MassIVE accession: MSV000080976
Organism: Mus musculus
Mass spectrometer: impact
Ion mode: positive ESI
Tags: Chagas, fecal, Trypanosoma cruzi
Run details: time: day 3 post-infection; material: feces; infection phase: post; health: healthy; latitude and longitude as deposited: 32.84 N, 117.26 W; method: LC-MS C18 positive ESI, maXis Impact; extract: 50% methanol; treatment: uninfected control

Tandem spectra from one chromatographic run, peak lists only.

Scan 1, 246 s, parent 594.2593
[126.026, 166]
[208.067, 252]
[227.147, 126]
[335.240, 737]
[336.243, 200]
[353.250, 215]
[460.254, 622]
[461.257, 181]
[478.264, 999]
[479.267, 309]

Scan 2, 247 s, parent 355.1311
[86.102, 211]
[133.106, 192]
[135.084, 225]
[136.066, 196]
[137.064, 999]
[159.084, 209]
[163.080, 165]
[177.094, 234]
[205.089, 324]
[219.068, 508]

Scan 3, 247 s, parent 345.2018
[273.170, 999]
[274.174, 118]

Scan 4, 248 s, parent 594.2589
[126.027, 166]
[208.067, 221]
[227.147, 136]
[335.240, 779]
[336.243, 216]
[353.250, 195]
[460.254, 604]
[461.257, 202]
[478.264, 999]
[479.267, 312]

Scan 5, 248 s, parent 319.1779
[106.070, 72]
[124.080, 68]
[134.064, 239]
[135.071, 83]
[148.080, 999]
[149.086, 116]
[166.090, 640]
[176.074, 158]
[194.084, 700]
[195.088, 65]

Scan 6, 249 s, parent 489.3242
[86.102, 349]
[116.075, 262]
[120.085, 599]
[121.089, 44]
[229.158, 220]
[230.163, 35]
[233.168, 999]
[234.171, 177]
[261.163, 439]
[262.166, 69]

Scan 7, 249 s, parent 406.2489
[86.101, 223]
[100.081, 208]
[112.117, 339]
[126.132, 108]
[136.081, 79]
[169.137, 567]
[213.163, 999]
[214.167, 99]
[313.110, 137]
[355.120, 131]

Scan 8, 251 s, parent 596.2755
[126.027, 166]
[208.068, 136]
[227.147, 141]
[319.245, 152]
[337.255, 511]
[338.259, 124]
[462.269, 999]
[463.272, 298]
[464.270, 76]
[480.280, 78]

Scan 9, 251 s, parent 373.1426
[137.064, 720]
[145.107, 131]
[217.056, 122]
[253.090, 141]
[271.099, 595]
[272.103, 114]
[281.083, 268]
[313.110, 999]
[314.115, 252]
[355.118, 358]

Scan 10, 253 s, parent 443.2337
[117.037, 31]
[137.064, 56]
[145.033, 359]
[146.036, 34]
[149.064, 39]
[177.059, 999]
[178.062, 109]
[181.101, 48]
[250.147, 130]
[267.174, 178]

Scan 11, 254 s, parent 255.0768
[91.059, 322]
[137.027, 564]
[143.092, 115]
[153.074, 176]
[157.068, 177]
[181.069, 495]
[199.079, 999]
[200.084, 152]
[227.074, 414]
[237.057, 391]

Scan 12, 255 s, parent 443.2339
[117.039, 53]
[137.063, 70]
[145.032, 267]
[149.065, 46]
[159.097, 140]
[177.059, 999]
[178.063, 96]
[179.071, 49]
[250.148, 133]
[267.175, 154]

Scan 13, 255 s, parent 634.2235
[120.085, 23]
[518.225, 26]
[536.237, 999]
[537.240, 339]
[538.237, 89]
[539.242, 22]
[554.248, 108]
[555.248, 33]

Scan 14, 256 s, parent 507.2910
[126.027, 495]
[144.107, 197]
[175.152, 161]
[185.136, 134]
[203.147, 245]
[221.157, 419]
[381.276, 124]
[382.262, 999]
[383.265, 306]
[435.259, 209]

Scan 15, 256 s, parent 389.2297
[105.076, 58]
[109.106, 37]
[139.119, 39]
[157.105, 51]
[313.109, 120]
[317.197, 999]
[318.199, 153]
[344.113, 38]
[353.244, 58]
[371.264, 42]

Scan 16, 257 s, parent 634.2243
[250.147, 34]
[267.172, 25]
[518.225, 27]
[536.236, 999]
[537.240, 313]
[538.237, 75]
[554.248, 107]
[555.251, 37]

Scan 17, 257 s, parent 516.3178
[126.026, 999]
[159.123, 273]
[161.137, 261]
[208.068, 295]
[319.243, 221]
[337.255, 621]
[355.266, 306]
[462.270, 700]
[463.273, 185]
[480.281, 257]

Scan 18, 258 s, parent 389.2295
[120.083, 61]
[130.071, 94]
[145.106, 77]
[149.102, 58]
[281.084, 69]
[285.110, 97]
[313.106, 55]
[317.196, 999]
[318.197, 125]
[331.213, 78]

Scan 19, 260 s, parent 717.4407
[120.084, 132]
[185.167, 269]
[213.163, 508]
[229.158, 999]
[230.162, 120]
[277.120, 186]
[360.231, 254]
[461.277, 95]
[462.270, 122]
[489.270, 229]

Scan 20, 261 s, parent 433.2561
[130.069, 29]
[137.064, 29]
[159.095, 30]
[171.123, 22]
[247.088, 21]
[351.185, 34]
[353.246, 23]
[361.222, 999]
[362.225, 151]
[369.196, 23]

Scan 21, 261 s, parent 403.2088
[120.085, 37]
[121.069, 33]
[123.086, 33]
[226.091, 56]
[245.049, 41]
[273.169, 61]
[313.112, 44]
[331.176, 999]
[332.180, 139]
[345.192, 121]

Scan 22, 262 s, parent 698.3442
[301.158, 62]
[303.173, 42]
[408.162, 50]
[450.172, 999]
[451.175, 296]
[452.170, 82]
[573.240, 213]
[574.244, 191]
[575.250, 109]
[576.258, 33]

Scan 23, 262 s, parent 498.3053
[104.112, 48]
[125.005, 56]
[126.027, 106]
[184.077, 999]
[185.081, 51]
[208.067, 46]
[319.245, 51]
[337.255, 112]
[462.269, 113]
[478.295, 43]

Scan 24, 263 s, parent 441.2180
[117.038, 39]
[145.033, 305]
[146.037, 28]
[149.064, 36]
[177.059, 999]
[178.062, 106]
[265.158, 91]

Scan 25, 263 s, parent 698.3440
[301.159, 51]
[303.174, 56]
[408.162, 39]
[450.171, 999]
[451.175, 280]
[452.174, 58]
[536.235, 38]
[573.238, 211]
[574.244, 193]
[575.251, 95]

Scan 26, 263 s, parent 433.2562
[120.086, 134]
[137.064, 101]
[159.098, 100]
[229.081, 234]
[247.091, 138]
[271.124, 102]
[351.188, 233]
[361.224, 999]
[362.227, 250]
[369.200, 250]

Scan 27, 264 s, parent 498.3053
[126.027, 95]
[184.077, 999]
[185.080, 74]
[208.067, 74]
[227.147, 71]
[319.245, 51]
[337.255, 161]
[371.127, 50]
[462.269, 207]
[463.271, 54]

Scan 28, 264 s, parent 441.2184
[117.038, 42]
[145.033, 304]
[146.036, 46]
[177.058, 999]
[178.063, 95]
[251.181, 64]
[265.159, 85]
[269.194, 111]
[270.196, 42]
[315.202, 33]

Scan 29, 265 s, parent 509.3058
[85.034, 300]
[126.026, 448]
[144.107, 138]
[180.106, 134]
[259.194, 321]
[297.209, 168]
[330.178, 206]
[383.293, 135]
[384.277, 999]
[385.279, 272]

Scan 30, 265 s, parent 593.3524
[343.168, 999]
[344.174, 567]
[345.177, 106]
[466.235, 67]
[467.242, 67]
[468.250, 113]
[469.257, 86]
[470.261, 23]
[591.319, 203]
